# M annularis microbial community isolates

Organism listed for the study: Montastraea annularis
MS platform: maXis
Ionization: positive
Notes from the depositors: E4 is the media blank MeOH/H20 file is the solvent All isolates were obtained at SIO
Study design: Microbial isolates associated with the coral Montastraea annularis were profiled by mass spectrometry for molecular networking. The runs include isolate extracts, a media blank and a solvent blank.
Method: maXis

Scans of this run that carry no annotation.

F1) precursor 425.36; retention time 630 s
#|Ion m/z|norm. int.
1|161.00|153
2|222.91|191
3|240.11|187
4|242.00|161
5|244.89|165
6|288.93|236
7|295.19|142
8|295.87|195
9|308.90|213
10|313.07|191
11|357.15|206
12|358.86|138
13|360.85|138
14|360.88|176
15|360.91|236
16|378.87|176
17|425.28|210
18|425.36|999

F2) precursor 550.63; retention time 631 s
#|Ion m/z|norm. int.
1|214.37|282
2|218.93|290
3|232.98|351
4|243.95|297
5|295.21|320
6|352.90|305
7|415.86|320
8|454.82|275
9|456.76|320
10|458.82|275
11|483.76|305
12|505.86|275
13|506.81|305
14|527.19|313
15|547.83|328
16|548.34|336
17|550.44|313
18|550.63|999

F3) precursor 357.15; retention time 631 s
#|Ion m/z|norm. int.
1|154.19|505
2|170.97|505
3|177.94|406
4|187.90|373
5|229.08|461
6|241.92|483
7|242.92|329
8|288.93|999
9|305.19|472
10|308.91|329
11|312.90|461
12|338.87|428
13|340.88|417
14|343.20|384
15|355.21|373
16|355.29|439
17|357.14|373
18|357.27|417

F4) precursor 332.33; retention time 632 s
#|Ion m/z|norm. int.
1|129.99|526
2|135.00|494
3|158.09|290
4|158.96|322
5|197.97|462
6|208.88|387
7|212.77|494
8|231.25|365
9|232.80|419
10|235.17|333
11|236.88|376
12|262.83|462
13|265.96|483
14|278.25|440
15|286.03|365
16|330.22|387
17|332.16|322
18|332.33|999

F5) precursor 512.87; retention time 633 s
#|Ion m/z|norm. int.
1|174.11|522
2|176.54|590
3|224.90|511
4|297.11|454
5|300.20|477
6|332.92|443
7|356.83|568
8|361.81|534
9|406.76|545
10|406.83|465
11|413.26|443
12|417.88|522
13|423.82|443
14|442.89|488
15|448.11|511
16|510.35|988
17|510.86|556
18|511.31|999

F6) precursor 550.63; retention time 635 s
#|Ion m/z|norm. int.
1|156.30|351
2|162.95|324
3|254.65|396
4|304.85|351
5|322.86|405
6|348.91|378
7|369.30|423
8|378.86|369
9|412.13|369
10|414.27|414
11|436.88|486
12|485.84|351
13|533.33|423
14|547.27|495
15|548.35|351
16|548.81|351
17|548.86|513
18|550.63|999

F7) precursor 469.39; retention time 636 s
#|Ion m/z|norm. int.
1|129.99|386
2|173.12|475
3|226.95|435
4|265.97|475
5|267.04|356
6|273.59|504
7|284.88|396
8|311.29|445
9|336.94|415
10|399.86|455
11|403.84|415
12|432.76|406
13|466.32|415
14|467.26|485
15|467.30|415
16|467.79|406
17|469.24|435
18|469.39|999

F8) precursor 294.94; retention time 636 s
#|Ion m/z|norm. int.
1|114.78|178
2|125.13|356
3|158.97|381
4|159.97|525
5|226.95|999
6|256.02|135
7|289.22|119
8|293.20|313
9|295.15|390
10|295.31|254

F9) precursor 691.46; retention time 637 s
#|Ion m/z|norm. int.
1|158.96|296
2|226.95|687
3|247.96|360
4|268.67|496
5|280.94|416
6|330.26|336
7|380.83|320
8|407.85|328
9|438.83|408
10|463.80|288
11|469.93|368
12|499.79|384
13|541.81|344
14|625.28|304
15|684.70|320
16|689.43|400
17|689.53|695
18|691.46|999

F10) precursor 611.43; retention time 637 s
#|Ion m/z|norm. int.
1|267.00|162
2|338.85|131
3|358.07|112
4|474.96|122
5|486.91|153
6|495.40|125
7|502.87|128
8|540.27|134
9|557.28|156
10|563.28|122
11|565.83|119
12|608.66|215
13|608.97|115
14|609.35|190
15|609.47|125
16|611.18|150
17|611.42|999
18|611.51|115

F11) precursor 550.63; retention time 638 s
#|Ion m/z|norm. int.
1|138.85|346
2|162.13|327
3|218.93|275
4|226.95|205
5|266.90|269
6|298.35|205
7|342.83|224
8|383.75|250
9|398.81|288
10|401.94|205
11|442.64|269
12|477.02|211
13|502.20|263
14|547.38|250
15|547.75|224
16|548.84|269
17|550.50|211
18|550.62|999

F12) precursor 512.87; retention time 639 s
#|Ion m/z|norm. int.
1|226.95|999
2|242.92|666
3|245.60|683
4|288.93|701
5|307.89|648
6|310.95|859
7|314.11|841
8|376.91|876
9|424.79|736
10|428.84|894
11|464.03|736
12|469.83|701
13|470.83|736
14|498.84|701
15|510.36|859
16|510.84|701
17|511.23|666
18|511.32|894

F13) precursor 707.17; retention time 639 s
#|Ion m/z|norm. int.
1|107.97|250
2|200.97|341
3|221.16|250
4|227.20|238
5|306.85|268
6|337.11|286
7|362.87|262
8|417.28|256
9|430.88|378
10|430.93|244
11|550.43|256
12|557.13|250
13|617.77|274
14|636.09|250
15|658.88|299
16|669.23|299
17|705.47|396
18|707.17|999

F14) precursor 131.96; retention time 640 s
#|Ion m/z|norm. int.
1|130.16|999

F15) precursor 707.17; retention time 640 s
#|Ion m/z|norm. int.
1|195.16|234
2|209.08|190
3|226.96|177
4|298.84|173
5|331.88|216
6|344.88|177
7|390.85|199
8|444.32|182
9|447.90|173
10|522.74|164
11|568.89|199
12|593.79|173
13|595.79|164
14|597.81|186
15|601.50|225
16|622.78|208
17|707.04|190
18|707.17|999

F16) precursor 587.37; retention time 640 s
#|Ion m/z|norm. int.
1|139.04|617
2|270.87|446
3|360.86|436
4|386.90|553
5|387.91|584
6|421.24|414
7|423.83|404
8|474.83|404
9|497.89|521
10|507.32|468
11|517.22|500
12|583.39|425
13|583.91|531
14|585.03|425
15|585.35|404
16|585.43|553
17|585.47|436
18|587.38|999

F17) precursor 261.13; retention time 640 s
#|Ion m/z|norm. int.
1|137.81|17
2|150.27|50
3|174.90|86
4|202.60|125
5|206.93|89
6|217.15|122
7|217.54|14
8|218.93|106
9|250.99|64
10|259.11|114
11|259.22|103
12|261.13|999

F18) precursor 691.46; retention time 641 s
#|Ion m/z|norm. int.
1|226.96|500
2|252.87|401
3|306.92|437
4|357.24|375
5|402.85|321
6|413.26|401
7|422.07|401
8|441.30|321
9|453.79|401
10|518.76|339
11|579.88|419
12|580.74|321
13|597.77|312
14|600.77|392
15|622.71|312
16|645.97|490
17|689.52|999
18|691.46|892

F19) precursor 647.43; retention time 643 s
#|Ion m/z|norm. int.
1|139.04|400
2|226.95|428
3|262.90|409
4|312.29|466
5|312.87|523
6|329.91|447
7|344.83|400
8|359.28|409
9|402.81|552
10|416.90|504
11|422.83|533
12|447.88|419
13|500.83|409
14|556.87|447
15|560.29|590
16|562.74|428
17|645.49|533
18|647.43|999

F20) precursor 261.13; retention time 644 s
#|Ion m/z|norm. int.
1|159.03|282
2|191.03|192
3|217.89|282
4|236.09|156
5|237.70|288
6|241.19|237
7|244.12|217
8|261.13|999

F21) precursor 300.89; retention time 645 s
#|Ion m/z|norm. int.
1|96.18|646
2|185.90|803
3|197.11|98
4|216.93|999
5|240.91|960
6|252.91|862
7|279.12|548
8|299.15|823
9|301.12|783
10|301.22|960

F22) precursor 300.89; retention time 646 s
#|Ion m/z|norm. int.
1|131.03|86
2|184.89|964
3|192.55|500
4|200.92|327
5|212.24|810
6|212.91|861
7|215.56|310
8|218.93|827
9|234.92|448
10|252.88|568
11|277.93|431
12|298.35|448
13|299.14|999
14|301.14|775
15|301.21|482

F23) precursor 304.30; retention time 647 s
#|Ion m/z|norm. int.
1|101.27|224
2|105.07|130
3|158.77|110
4|173.19|59
5|180.42|90
6|184.10|205
7|200.93|138
8|205.06|138
9|212.24|228
10|223.62|224
11|252.16|197
12|272.94|47
13|299.05|114
14|304.08|150
15|304.14|185
16|304.23|110
17|304.30|999

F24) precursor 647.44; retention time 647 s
#|Ion m/z|norm. int.
1|106.96|268
2|115.09|258
3|158.96|221
4|308.90|221
5|362.94|278
6|370.87|206
7|378.89|252
8|420.82|232
9|444.88|402
10|480.76|216
11|490.81|206
12|513.78|232
13|542.74|211
14|602.84|263
15|609.74|211
16|645.49|556
17|647.44|999
18|647.52|252

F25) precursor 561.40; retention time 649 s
#|Ion m/z|norm. int.
1|252.90|460
2|313.87|356
3|323.20|400
4|362.86|348
5|372.89|452
6|376.89|382
7|382.85|487
8|398.88|348
9|401.20|330
10|422.83|330
11|425.13|426
12|431.30|382
13|468.85|582
14|493.24|356
15|513.39|365
16|558.44|391
17|559.39|999
18|561.40|330

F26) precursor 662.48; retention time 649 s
#|Ion m/z|norm. int.
1|320.87|494
2|360.85|550
3|373.18|629
4|374.49|550
5|442.32|606
6|471.11|696
7|483.87|505
8|521.46|999
9|522.45|629
10|529.81|561
11|529.95|539
12|550.75|483
13|585.27|685
14|585.78|505
15|609.27|528
16|647.87|528
17|659.47|718
18|662.48|528

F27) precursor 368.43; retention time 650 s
#|Ion m/z|norm. int.
1|159.11|194
2|181.95|203
3|182.31|149
4|187.11|212
5|202.26|230
6|205.09|240
7|252.89|167
8|285.29|221
9|286.45|208
10|301.20|303
11|302.17|226
12|318.93|230
13|321.09|181
14|331.64|176
15|340.17|154
16|366.22|190
17|366.38|190
18|368.42|999

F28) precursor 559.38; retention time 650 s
#|Ion m/z|norm. int.
1|144.07|286
2|150.98|219
3|163.74|270
4|174.13|281
5|201.13|314
6|233.13|292
7|240.92|309
8|288.92|331
9|344.84|247
10|349.90|225
11|400.86|219
12|417.86|275
13|427.11|225
14|444.87|281
15|466.86|376
16|490.44|270
17|555.91|253
18|559.38|999

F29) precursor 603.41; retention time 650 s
#|Ion m/z|norm. int.
1|158.96|304
2|185.11|290
3|197.98|384
4|283.59|319
5|333.95|340
6|386.81|376
7|453.15|297
8|458.85|311
9|480.31|290
10|493.54|290
11|502.28|369
12|536.88|413
13|558.81|355
14|559.92|290
15|568.77|355
16|600.40|311
17|601.46|999
18|603.41|550

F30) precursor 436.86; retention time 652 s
#|Ion m/z|norm. int.
1|180.10|416
2|216.93|398
3|226.95|407
4|238.90|546
5|272.95|509
6|277.14|361
7|281.61|435
8|301.90|416
9|322.87|407
10|324.87|314
11|371.16|768
12|372.72|351
13|376.83|314
14|389.19|370
15|401.84|361
16|435.35|333
17|437.18|564
18|437.24|999

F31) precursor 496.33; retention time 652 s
#|Ion m/z|norm. int.
1|116.28|292
2|191.05|248
3|213.02|310
4|226.96|999
5|294.94|261
6|311.14|236
7|314.84|242
8|320.87|242
9|346.45|267
10|346.82|267
11|362.93|422
12|382.83|236
13|383.85|261
14|422.24|372
15|429.29|217
16|429.83|261
17|441.36|298
18|496.33|230

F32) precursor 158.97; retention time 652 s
#|Ion m/z|norm. int.
1|117.96|694
2|126.72|102
3|142.06|816
4|143.08|918
5|143.74|999
6|145.08|979
7|147.10|775

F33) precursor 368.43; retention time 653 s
#|Ion m/z|norm. int.
1|252.88|163
2|261.62|44
3|282.33|97
4|284.30|128
5|284.93|132
6|291.26|53
7|301.21|194
8|302.21|172
9|302.88|150
10|303.88|202
11|325.26|189
12|359.57|123
13|360.34|101
14|366.27|154
15|366.38|167
16|368.18|57
17|368.24|167
18|368.43|999

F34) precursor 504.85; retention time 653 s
#|Ion m/z|norm. int.
1|119.11|436
2|158.97|381
3|218.07|400
4|291.18|463
5|299.01|390
6|304.94|409
7|304.97|381
8|320.87|445
9|379.21|418
10|388.89|372
11|420.83|372
12|422.83|990
13|439.14|463
14|439.82|527
15|472.27|381
16|502.32|518
17|502.35|599
18|503.31|999

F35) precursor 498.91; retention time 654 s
#|Ion m/z|norm. int.
1|158.93|213
2|158.96|188
3|172.47|250
4|190.93|168
5|226.95|999
6|227.95|188
7|240.97|156
8|305.85|197
9|362.93|475
10|394.04|168
11|430.91|192
12|455.12|188
13|461.16|197
14|466.82|188
15|472.81|160
16|496.31|246
17|496.82|164
18|497.29|291

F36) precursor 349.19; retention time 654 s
#|Ion m/z|norm. int.
1|130.99|312
2|187.78|330
3|214.98|455
4|277.89|268
5|300.28|45
6|307.13|303
7|347.14|303
8|347.28|71
9|349.18|999

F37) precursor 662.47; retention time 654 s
#|Ion m/z|norm. int.
1|151.97|784
2|242.92|882
3|252.89|764
4|256.97|843
5|300.89|823
6|304.86|764
7|312.88|764
8|330.88|823
9|331.21|999
10|389.25|862
11|441.30|764
12|462.67|843
13|498.80|823
14|508.77|901
15|596.81|862
16|659.48|803
17|662.47|784
18|662.48|803

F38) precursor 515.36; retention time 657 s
#|Ion m/z|norm. int.
1|126.30|395
2|129.08|670
3|149.34|483
4|158.97|922
5|226.95|834
6|242.93|428
7|322.87|461
8|334.86|439
9|381.30|582
10|383.83|417
11|407.83|439
12|446.13|406
13|452.85|417
14|490.18|571
15|512.31|439
16|513.35|483
17|513.42|999
18|515.36|670

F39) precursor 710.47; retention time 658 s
#|Ion m/z|norm. int.
1|124.94|438
2|158.96|418
3|164.01|846
4|293.19|540
5|362.28|510
6|421.73|428
7|481.81|520
8|482.77|520
9|535.79|408
10|542.27|408
11|548.79|428
12|644.30|428
13|656.38|449
14|662.78|418
15|677.72|520
16|706.52|489
17|707.48|408
18|710.47|999

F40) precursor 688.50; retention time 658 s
#|Ion m/z|norm. int.
1|281.93|182
2|294.96|210
3|345.86|266
4|362.92|182
5|385.82|173
6|400.20|205
7|449.28|191
8|521.45|205
9|547.47|999
10|580.74|215
11|598.77|187
12|617.79|205
13|624.82|182
14|626.76|243
15|632.21|229
16|685.43|299
17|685.47|210
18|688.49|616

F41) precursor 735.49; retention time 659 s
#|Ion m/z|norm. int.
1|299.19|390
2|329.25|390
3|343.25|390
4|362.88|447
5|414.21|495
6|416.89|476
7|438.80|438
8|448.96|419
9|502.77|409
10|540.88|457
11|624.76|400
12|635.77|447
13|650.35|476
14|672.74|419
15|689.74|409
16|733.42|438
17|733.55|466
18|735.48|999

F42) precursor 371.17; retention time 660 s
#|Ion m/z|norm. int.
1|159.09|330
2|216.94|371
3|226.22|281
4|250.88|305
5|250.97|380
6|256.89|272
7|258.87|264
8|300.89|281
9|301.22|289
10|324.33|264
11|357.07|239
12|368.42|685
13|369.26|644
14|369.29|339
15|369.43|776
16|371.16|999
17|371.33|330
18|371.41|264

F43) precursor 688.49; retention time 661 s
#|Ion m/z|norm. int.
1|215.16|404
2|272.17|504
3|280.26|434
4|350.92|424
5|357.14|444
6|362.94|444
7|409.95|535
8|432.84|504
9|437.87|414
10|453.28|646
11|465.81|414
12|547.47|999
13|548.48|454
14|580.76|404
15|593.71|484
16|641.83|434
17|686.46|424
18|686.50|474

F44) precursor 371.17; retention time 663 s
#|Ion m/z|norm. int.
1|126.09|370
2|163.10|280
3|173.06|329
4|200.93|240
5|205.92|322
6|254.89|267
7|282.91|260
8|301.22|253
9|327.01|253
10|340.17|390
11|368.42|999
12|369.26|253
13|369.30|260
14|369.39|287
15|369.42|287
16|370.82|233
17|371.16|622
18|371.23|349

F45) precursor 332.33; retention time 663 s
#|Ion m/z|norm. int.
1|130.00|386
2|135.55|326
3|181.95|455
4|197.98|396
5|218.95|445
6|221.97|386
7|222.91|406
8|240.92|475
9|266.21|168
10|266.78|366
11|279.54|287
12|311.80|376
13|321.69|445
14|329.24|534
15|330.24|346
16|332.33|999
17|332.45|435
18|332.58|366

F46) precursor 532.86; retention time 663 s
#|Ion m/z|norm. int.
1|158.97|666
2|226.96|683
3|244.89|894
4|247.12|753
5|259.95|648
6|262.91|631
7|343.84|631
8|349.05|771
9|384.83|788
10|464.24|701
11|465.21|736
12|465.25|999
13|485.87|788
14|486.87|753
15|489.81|823
16|509.01|701
17|531.32|648
18|532.82|666

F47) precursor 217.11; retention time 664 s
#|Ion m/z|norm. int.
1|179.07|112
2|187.14|75
3|194.01|86
4|200.93|260
5|201.33|52
6|215.13|245
7|217.11|999
8|217.18|55
9|217.25|26

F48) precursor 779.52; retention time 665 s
#|Ion m/z|norm. int.
1|242.12|376
2|263.14|410
3|269.96|367
4|352.73|359
5|500.79|384
6|507.04|376
7|641.73|427
8|680.12|350
9|688.75|333
10|704.92|461
11|707.36|367
12|713.81|376
13|714.79|444
14|716.69|341
15|731.74|376
16|753.71|598
17|777.57|649
18|779.51|999

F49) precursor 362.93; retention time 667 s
#|Ion m/z|norm. int.
1|121.78|120
2|127.72|86
3|145.84|103
4|155.52|31
5|158.08|77
6|158.96|999
7|161.15|52
8|178.06|126
9|201.66|34
10|226.95|733
11|277.86|43
12|294.94|117
13|300.89|66
14|301.89|86
15|360.36|120
16|361.15|112
17|362.56|34
18|363.21|255

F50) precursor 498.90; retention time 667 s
#|Ion m/z|norm. int.
1|116.08|213
2|158.96|194
3|173.79|222
4|197.97|222
5|226.52|194
6|226.95|999
7|227.96|204
8|249.15|194
9|362.93|375
10|371.16|222
11|388.85|227
12|390.86|190
13|455.12|194
14|459.28|194
15|495.54|222
16|496.29|194
17|497.21|190
18|497.29|199

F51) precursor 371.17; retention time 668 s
#|Ion m/z|norm. int.
1|139.14|134
2|153.13|106
3|212.12|134
4|222.91|199
5|240.93|112
6|265.95|140
7|279.17|121
8|301.21|137
9|302.21|121
10|340.87|146
11|352.20|156
12|368.43|367
13|369.16|137
14|369.26|330
15|369.36|140
16|369.43|131
17|369.46|162
18|371.17|999

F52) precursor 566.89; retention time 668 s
#|Ion m/z|norm. int.
1|158.96|335
2|184.90|250
3|221.27|290
4|226.95|414
5|284.79|210
6|301.21|301
7|308.91|227
8|336.48|250
9|362.92|857
10|430.92|999
11|431.92|238
12|434.86|290
13|457.32|301
14|509.25|221
15|519.04|216
16|563.54|238
17|564.63|244
18|566.89|255

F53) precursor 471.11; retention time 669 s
#|Ion m/z|norm. int.
1|129.99|381
2|187.85|313
3|219.11|398
4|226.95|322
5|257.19|322
6|265.96|432
7|266.96|330
8|268.51|296
9|302.08|330
10|358.86|339
11|390.19|330
12|401.94|313
13|406.33|381
14|469.31|364
15|469.37|652
16|471.10|339
17|471.33|999
18|471.39|576

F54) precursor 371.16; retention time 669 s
#|Ion m/z|norm. int.
1|191.71|241
2|222.92|156
3|301.85|138
4|303.52|131
5|304.19|156
6|306.90|124
7|322.86|135
8|355.08|191
9|363.99|131
10|368.38|142
11|368.42|276
12|369.26|308
13|369.33|131
14|369.38|142
15|369.43|262
16|371.11|128
17|371.16|999
18|371.26|191

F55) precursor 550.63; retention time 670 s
#|Ion m/z|norm. int.
1|242.93|209
2|243.94|225
3|298.67|252
4|304.99|263
5|319.86|230
6|322.86|241
7|366.87|258
8|368.87|214
9|382.14|263
10|393.88|220
11|458.86|220
12|511.11|214
13|518.32|307
14|534.09|225
15|547.47|263
16|548.85|280
17|550.63|999
18|550.70|225

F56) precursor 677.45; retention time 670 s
#|Ion m/z|norm. int.
1|262.89|448
2|300.81|364
3|314.25|430
4|322.86|392
5|359.42|635
6|395.33|345
7|407.21|345
8|412.83|430
9|422.76|458
10|455.29|495
11|458.77|373
12|460.80|401
13|482.74|373
14|542.40|439
15|564.79|383
16|612.41|383
17|673.37|392
18|677.45|999

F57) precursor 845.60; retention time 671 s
#|Ion m/z|norm. int.
1|198.99|224
2|216.93|216
3|226.95|178
4|344.15|233
5|373.57|195
6|390.85|199
7|446.14|182
8|504.34|182
9|587.44|186
10|604.23|233
11|619.77|203
12|686.72|377
13|688.92|267
14|752.86|182
15|753.77|199
16|765.77|233
17|843.57|199
18|845.59|999

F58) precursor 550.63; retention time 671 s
#|Ion m/z|norm. int.
1|184.89|219
2|192.06|181
3|224.91|209
4|240.91|357
5|251.14|195
6|298.34|214
7|298.88|205
8|330.86|295
9|346.32|285
10|383.26|190
11|456.83|238
12|547.39|304
13|547.43|214
14|548.29|209
15|548.34|205
16|548.42|181
17|548.84|257
18|550.62|999

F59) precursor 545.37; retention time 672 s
#|Ion m/z|norm. int.
1|135.00|296
2|226.95|328
3|243.95|392
4|270.89|328
5|270.98|336
6|296.03|304
7|339.03|384
8|340.07|320
9|343.85|296
10|344.81|392
11|379.93|456
12|384.82|320
13|430.83|336
14|511.34|344
15|542.33|392
16|543.38|440
17|545.36|999
18|545.40|480

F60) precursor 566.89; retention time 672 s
#|Ion m/z|norm. int.
1|133.94|262
2|158.96|458
3|160.96|339
4|173.08|250
5|214.16|339
6|222.92|274
7|226.95|999
8|229.64|226
9|283.17|250
10|294.93|452
11|311.27|238
12|362.93|862
13|407.88|315
14|430.91|476
15|439.33|238
16|458.85|256
17|501.27|268
18|565.37|291

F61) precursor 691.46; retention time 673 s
#|Ion m/z|norm. int.
1|201.73|468
2|206.99|468
3|218.92|446
4|226.95|510
5|243.18|500
6|255.03|553
7|418.92|489
8|422.92|531
9|430.91|510
10|444.90|489
11|472.81|659
12|518.87|436
13|547.48|553
14|550.78|436
15|593.21|531
16|624.67|521
17|688.55|553
18|691.46|999

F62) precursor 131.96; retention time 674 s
#|Ion m/z|norm. int.
1|97.80|325
2|103.96|294
3|130.16|999
4|132.08|356

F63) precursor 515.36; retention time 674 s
#|Ion m/z|norm. int.
1|152.51|227
2|185.89|221
3|222.90|233
4|226.95|437
5|242.93|257
6|243.94|227
7|334.83|287
8|345.25|299
9|347.93|281
10|381.33|239
11|399.87|221
12|420.82|281
13|450.82|299
14|451.83|467
15|502.37|233
16|513.42|443
17|515.36|999
18|515.44|287

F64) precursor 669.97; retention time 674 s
#|Ion m/z|norm. int.
1|226.95|305
2|322.86|297
3|344.10|442
4|362.66|305
5|362.93|366
6|488.81|305
7|552.84|328
8|554.72|351
9|580.73|442
10|587.36|336
11|593.29|297
12|604.64|305
13|605.28|305
14|625.77|313
15|629.74|404
16|640.43|374
17|668.42|305
18|669.96|999

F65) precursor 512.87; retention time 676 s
#|Ion m/z|norm. int.
1|132.99|355
2|158.96|330
3|174.94|363
4|239.26|371
5|243.95|388
6|259.11|479
7|290.78|487
8|318.17|396
9|367.29|438
10|368.88|438
11|382.83|413
12|428.85|355
13|446.13|363
14|468.83|371
15|472.11|454
16|492.77|330
17|510.34|999
18|510.86|462

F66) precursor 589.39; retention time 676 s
#|Ion m/z|norm. int.
1|184.89|360
2|290.09|368
3|323.87|312
4|344.81|328
5|387.87|320
6|406.82|352
7|422.82|288
8|454.19|336
9|526.82|408
10|554.36|304
11|554.86|320
12|573.39|416
13|586.45|352
14|587.41|999
15|587.48|360
16|587.57|384
17|589.38|983
18|589.42|599

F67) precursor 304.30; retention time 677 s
#|Ion m/z|norm. int.
1|132.92|45
2|137.06|14
3|197.50|85
4|200.92|116
5|212.19|92
6|212.24|196
7|219.94|107
8|239.15|85
9|248.20|114
10|252.24|85
11|263.20|102
12|270.52|26
13|276.38|24
14|284.02|99
15|287.17|90
16|301.86|85
17|302.21|95
18|304.30|999

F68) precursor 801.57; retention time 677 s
#|Ion m/z|norm. int.
1|324.89|314
2|331.19|335
3|365.87|385
4|415.89|321
5|470.93|342
6|498.91|364
7|510.11|378
8|550.83|350
9|602.78|371
10|623.77|400
11|700.73|321
12|705.37|428
13|706.20|314
14|715.21|321
15|733.45|350
16|801.45|364
17|801.49|314
18|801.56|999

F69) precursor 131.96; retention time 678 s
#|Ion m/z|norm. int.
1|130.14|300
2|130.16|999
3|130.21|158
4|130.45|143

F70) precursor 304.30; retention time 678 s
#|Ion m/z|norm. int.
1|114.03|280
2|151.58|216
3|181.31|210
4|183.28|292
5|212.12|187
6|212.24|999
7|257.01|35
8|264.20|105
9|268.20|228
10|271.93|205
11|287.17|216
12|301.22|222
13|302.24|222
14|304.16|199
15|304.30|993

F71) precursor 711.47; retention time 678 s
#|Ion m/z|norm. int.
1|186.12|325
2|206.98|268
3|265.22|274
4|367.32|263
5|401.94|297
6|442.30|257
7|555.36|240
8|620.80|257
9|624.73|285
10|634.82|257
11|634.86|291
12|654.75|240
13|660.34|285
14|671.07|257
15|684.67|245
16|707.96|337
17|711.47|999
18|711.70|234

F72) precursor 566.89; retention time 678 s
#|Ion m/z|norm. int.
1|191.10|324
2|226.95|999
3|244.89|298
4|275.18|410
5|278.64|390
6|322.87|298
7|336.01|271
8|344.87|304
9|361.95|271
10|362.92|496
11|364.93|331
12|371.17|437
13|381.15|344
14|430.91|596
15|458.83|271
16|459.86|417
17|564.38|278
18|566.79|318

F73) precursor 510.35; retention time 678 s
#|Ion m/z|norm. int.
1|172.12|480
2|200.86|411
3|226.96|999
4|262.91|470
5|264.93|431
6|265.96|470
7|308.90|450
8|337.10|421
9|372.18|411
10|373.16|450
11|386.24|500
12|395.82|411
13|439.16|470
14|464.47|411
15|507.24|558
16|507.32|558
17|508.25|411
18|510.34|450

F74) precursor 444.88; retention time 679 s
#|Ion m/z|norm. int.
1|158.96|473
2|174.94|483
3|184.77|387
4|226.95|999
5|242.93|376
6|243.94|548
7|280.91|430
8|293.11|376
9|303.87|569
10|315.20|526
11|325.28|365
12|381.28|354
13|390.85|376
14|442.22|419
15|442.30|376
16|443.33|838
17|444.81|644
18|444.98|398
